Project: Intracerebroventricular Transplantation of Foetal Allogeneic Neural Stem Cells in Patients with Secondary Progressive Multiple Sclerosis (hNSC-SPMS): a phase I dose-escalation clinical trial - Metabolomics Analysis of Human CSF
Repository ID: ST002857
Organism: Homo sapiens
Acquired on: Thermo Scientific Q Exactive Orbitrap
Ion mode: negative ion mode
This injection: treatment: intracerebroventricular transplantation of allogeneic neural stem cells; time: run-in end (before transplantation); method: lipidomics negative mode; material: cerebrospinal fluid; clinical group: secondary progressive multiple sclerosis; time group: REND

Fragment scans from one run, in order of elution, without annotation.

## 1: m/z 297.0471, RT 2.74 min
**>70%** 297.047
**30-70%** 149.008, 264.985
**10-30%** 281.016
**<10%** 74.989, 93.000, 223.028, 282.996

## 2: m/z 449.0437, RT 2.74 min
**>70%** 268.943, 342.962, 449.043
**30-70%** 358.991
**10-30%** 89.041, 340.983, 377.003, 416.981
**<10%** 72.972, 73.969, 97.911, 225.008, 338.091, 360.974, 433.012

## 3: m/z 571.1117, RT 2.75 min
**>70%** 65.086, 160.109, 201.851, 234.987, 335.308, 397.334, 472.450

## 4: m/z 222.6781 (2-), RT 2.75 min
**>70%** 74.989
**30-70%** 93.000, 149.008, 206.996
**10-30%** 59.966, 241.039

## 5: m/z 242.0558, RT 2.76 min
**>70%** 226.026
**10-30%** 224.028, 225.025
**<10%** 91.021

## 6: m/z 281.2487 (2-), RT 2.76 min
**>70%** 281.249
**<10%** 63.672, 68.218, 79.403, 82.458, 98.506, 140.414, 192.098, 287.359

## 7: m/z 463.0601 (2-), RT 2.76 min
**>70%** 89.041, 373.064
**10-30%** 91.038, 281.016, 283.015, 341.002, 371.066, 372.067, 447.084
**<10%** 90.041, 90.045, 282.017, 284.991, 357.034

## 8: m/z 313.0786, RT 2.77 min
**>70%** 91.021
**10-30%** 74.989, 93.000

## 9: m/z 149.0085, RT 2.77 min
**>70%** 149.008
**<10%** 74.989, 93.000, 136.972

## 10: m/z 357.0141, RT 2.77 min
**>70%** 357.013
**30-70%** 149.008, 297.047
**10-30%** 82.036, 89.041, 285.683, 299.024

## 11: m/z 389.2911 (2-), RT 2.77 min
**>70%** 282.995, 299.026
**30-70%** 208.976
**10-30%** 59.012, 266.963
**<10%** 300.026, 301.006, 317.038, 373.046

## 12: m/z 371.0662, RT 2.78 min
**>70%** 89.041
**30-70%** 223.028
**10-30%** 149.008, 281.016, 371.066
**<10%** 264.985, 339.004
